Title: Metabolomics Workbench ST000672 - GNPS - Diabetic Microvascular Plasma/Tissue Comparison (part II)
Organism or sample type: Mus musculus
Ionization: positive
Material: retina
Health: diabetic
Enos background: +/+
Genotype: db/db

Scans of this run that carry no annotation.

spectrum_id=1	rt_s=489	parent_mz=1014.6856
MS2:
1014.693|100
955.611|13
831.626|10

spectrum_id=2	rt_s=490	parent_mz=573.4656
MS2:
573.460|100
59.063|23
500.427|5
500.447|5
453.200|3

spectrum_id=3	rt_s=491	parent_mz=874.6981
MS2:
816.647|100
689.644|38
184.074|11

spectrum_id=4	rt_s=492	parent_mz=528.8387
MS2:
367.195|100
528.842|40
507.351|34
163.012|4

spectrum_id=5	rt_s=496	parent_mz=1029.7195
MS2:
1018.722|100
1029.711|21
857.639|9
981.635|9
184.075|5

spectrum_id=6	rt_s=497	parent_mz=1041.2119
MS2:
857.640|100
981.633|89
982.632|52
858.639|44
1041.204|22
835.664|6

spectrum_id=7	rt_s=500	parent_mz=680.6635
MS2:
663.453|100
680.665|56
607.391|30
551.332|18
495.265|16
512.249|7
59.064|5
568.314|4
511.244|4

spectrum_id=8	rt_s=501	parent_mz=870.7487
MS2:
870.747|100
794.688|12
785.591|11
812.607|9
632.644|6
810.595|4
726.508|2
812.690|2
685.597|2
783.575|2
184.074|2
264.262|2
650.643|2
59.062|1
753.538|1
811.638|1
629.553|1
59.068|1

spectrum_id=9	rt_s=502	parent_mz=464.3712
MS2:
464.365|100
74.099|99
88.114|17
447.376|12
341.021|8
447.111|7
102.131|6
343.023|6
149.049|5
429.110|4
171.144|4

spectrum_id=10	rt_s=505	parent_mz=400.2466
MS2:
88.113|100
400.251|62
271.153|38
383.278|25
121.064|6
295.187|5
102.129|4
383.298|4

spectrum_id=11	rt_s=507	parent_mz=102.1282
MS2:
102.130|100
60.048|69
60.085|37
58.068|6
74.098|3

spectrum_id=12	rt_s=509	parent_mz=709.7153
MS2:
709.722|100
88.112|62
604.608|15
692.502|13
604.572|12
551.346|12
664.443|10
608.401|6
264.268|5
664.459|3
552.342|3
59.063|3
59.071|3

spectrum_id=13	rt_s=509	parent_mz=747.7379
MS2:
630.624|100
606.558|60
648.630|60
612.599|20
649.524|19
184.075|17
185.076|10
264.270|9
262.249|9
605.561|8
745.222|6
282.271|5
630.749|4
628.595|4
347.212|4
612.641|4

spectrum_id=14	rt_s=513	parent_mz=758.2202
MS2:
758.222|100
281.052|17
503.108|13
429.089|10
341.018|8
415.036|5
355.071|5
221.085|3
147.066|2
207.031|2
326.966|1
295.103|1
266.999|1

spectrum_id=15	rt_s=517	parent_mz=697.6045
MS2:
697.602|100
582.547|12
59.063|8
580.532|2
599.511|2
680.434|2
577.518|2
311.293|2
307.220|2
599.490|1
577.500|1
413.268|1
512.240|1
695.488|1
680.546|1
679.424|1
269.226|1
694.497|1

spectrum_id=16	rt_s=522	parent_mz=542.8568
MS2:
367.193|100
542.855|56
535.381|30

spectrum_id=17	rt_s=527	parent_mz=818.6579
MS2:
818.662|100
760.585|23
184.073|15
633.582|2

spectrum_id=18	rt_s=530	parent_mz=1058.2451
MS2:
1046.747|100
1047.760|76
1058.242|36
1009.659|8
885.679|8
184.074|6
886.678|6
1010.667|5

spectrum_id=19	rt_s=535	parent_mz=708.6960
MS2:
708.695|100
59.063|9
409.332|5
632.632|4
603.545|2
663.451|2
650.642|1
542.857|1
691.440|1
575.505|1
264.269|1
648.595|1
411.344|1
691.720|1
367.198|1
631.546|1
435.354|1
673.568|1
465.390|1
607.394|1
706.432|1
265.259|1
690.651|1
463.375|1
547.451|1
706.264|1
593.556|1
491.418|1

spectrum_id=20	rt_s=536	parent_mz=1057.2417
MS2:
1044.736|100
1057.235|77
1045.742|73
1046.756|35
1043.719|27
985.657|19
1042.746|16
861.664|15
998.612|14
998.742|14
1011.665|13
1010.661|12
885.662|11
886.693|9
886.666|9
1047.762|8
1043.759|8
997.560|8
1009.645|7
986.667|7
860.656|7
1022.741|7
998.792|7
1048.766|7
1042.701|6
873.684|6
862.663|6
1050.760|5
184.074|5
885.688|5
1049.808|4
1044.665|4
999.780|4

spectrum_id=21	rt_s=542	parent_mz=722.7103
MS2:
722.711|100
704.688|41
607.571|32
705.475|16
397.278|16
423.343|16
398.275|10
59.063|10
479.412|9
451.379|9
603.530|7
581.532|6
280.273|3
705.737|3
451.204|3
311.241|3
397.258|3
720.267|3
720.384|3
705.645|3
184.072|3
581.551|2
291.232|2
465.394|2

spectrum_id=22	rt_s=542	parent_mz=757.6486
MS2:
757.646|100
698.482|30
574.479|16
100.111|6
59.063|5
552.499|5
573.480|4
697.472|4
146.981|3
184.075|3
699.616|2
337.245|1
479.322|1
272.927|1
649.509|1

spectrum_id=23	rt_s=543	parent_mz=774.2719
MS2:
774.275|100
221.082|13
295.103|8
369.123|8
371.118|6
223.082|5
296.109|5
222.084|5
757.249|5
297.102|5
207.030|4
184.073|4
209.029|3
370.125|3
282.049|3
147.065|3
731.523|2
633.515|2
281.046|2
445.131|2
715.463|2
370.139|2
283.051|1
207.046|1
659.579|1
281.066|1
355.078|1
283.044|1
149.063|1
689.566|1
342.025|1
505.089|1
59.065|1
148.073|1
371.148|1

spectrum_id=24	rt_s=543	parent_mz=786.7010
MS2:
786.696|100
184.073|53
88.112|12
727.518|6
603.521|4
699.491|3
645.474|3
699.592|2
784.120|2

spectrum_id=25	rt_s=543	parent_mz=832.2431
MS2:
832.241|100
355.072|20
281.049|7
184.074|6
429.084|5
649.524|4
503.108|4
341.021|3
415.034|3
773.506|3
221.079|3
577.115|3
326.967|2
266.994|2
473.056|1
773.523|1
207.025|1
295.104|1
649.494|1

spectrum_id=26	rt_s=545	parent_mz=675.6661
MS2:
640.628|100
360.352|20
675.665|12

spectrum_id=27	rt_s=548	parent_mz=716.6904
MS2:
716.691|100
59.064|19
601.520|1

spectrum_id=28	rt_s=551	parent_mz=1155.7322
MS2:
1155.727|100
1070.753|34
887.696|3
1011.658|2
1024.776|2
1111.747|1
1011.686|1

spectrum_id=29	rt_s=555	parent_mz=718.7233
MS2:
184.074|100
59.063|86
680.619|76
577.518|58
603.535|55
640.625|27
701.534|18
701.567|18
60.083|16
88.115|16
641.643|14
716.344|12
60.066|12
683.627|12
701.491|9
700.571|9
683.599|9
367.330|8
328.187|8
716.295|6
716.442|6
701.653|6
603.559|5

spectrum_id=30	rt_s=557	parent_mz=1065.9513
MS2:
391.282|100
640.622|91
978.791|36
1055.775|27
675.653|25
391.304|22
1056.787|22
675.676|18
149.023|18
1048.794|17
1024.773|16
408.311|12
977.791|12
674.643|11
1049.752|11
1049.809|9
279.150|9
996.714|9
950.742|8
948.715|8
948.754|8
360.350|8
980.797|8
978.741|7
1022.753|7
924.801|7
261.146|6
681.614|6
279.172|6
949.730|5
782.560|5

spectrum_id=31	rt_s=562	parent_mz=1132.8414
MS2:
1074.787|100
1132.839|28

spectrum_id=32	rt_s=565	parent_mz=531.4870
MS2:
531.488|100
123.117|5
494.941|5
458.411|2
453.189|2
367.194|2
458.386|2
343.196|1
513.282|1
368.192|1
132.140|1
351.134|1
528.333|1
496.468|1
471.131|1

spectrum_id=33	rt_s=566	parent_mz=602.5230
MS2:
602.519|100
88.113|21
212.121|2
525.211|2
507.150|1
357.067|1
416.258|1

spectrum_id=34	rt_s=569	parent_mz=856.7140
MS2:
797.505|100
761.504|97
791.548|87
673.517|83
773.540|71
59.063|28
821.598|22
651.535|10
769.465|7
521.264|6
796.645|6
184.073|4
797.637|4

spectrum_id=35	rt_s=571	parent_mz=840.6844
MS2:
655.564|100
763.511|49
775.532|40
782.566|38
793.552|37
823.590|13
567.453|13
495.437|11
449.363|11
723.491|10
450.363|10
184.071|9
599.505|8
725.539|8
699.534|8
523.260|8
753.566|8
494.419|8
823.742|7
625.498|7
758.509|6
805.595|6
823.504|6
624.494|6
197.081|6
762.515|5
823.698|4
545.454|4

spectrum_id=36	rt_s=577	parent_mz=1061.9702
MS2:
1061.967|100
974.751|26
1044.941|1

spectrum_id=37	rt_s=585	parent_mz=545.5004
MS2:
545.504|100
123.116|4
508.958|4
367.195|2
414.267|2
510.336|2
154.120|2
472.416|2
368.199|1
543.774|1
155.122|1
539.409|1

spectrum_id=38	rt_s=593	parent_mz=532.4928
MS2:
532.496|100
515.415|78
329.217|30
143.016|21
123.117|5

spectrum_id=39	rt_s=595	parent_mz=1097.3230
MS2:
1097.326|100
59.064|3
1037.674|2
1038.678|2
1038.713|2
913.705|1
1036.709|1
973.706|1
857.535|1
810.602|1
912.642|1
885.675|1
1037.732|1

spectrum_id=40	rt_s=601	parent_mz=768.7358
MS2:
495.441|100
523.472|87
551.503|44
509.458|13
467.411|6
627.535|5
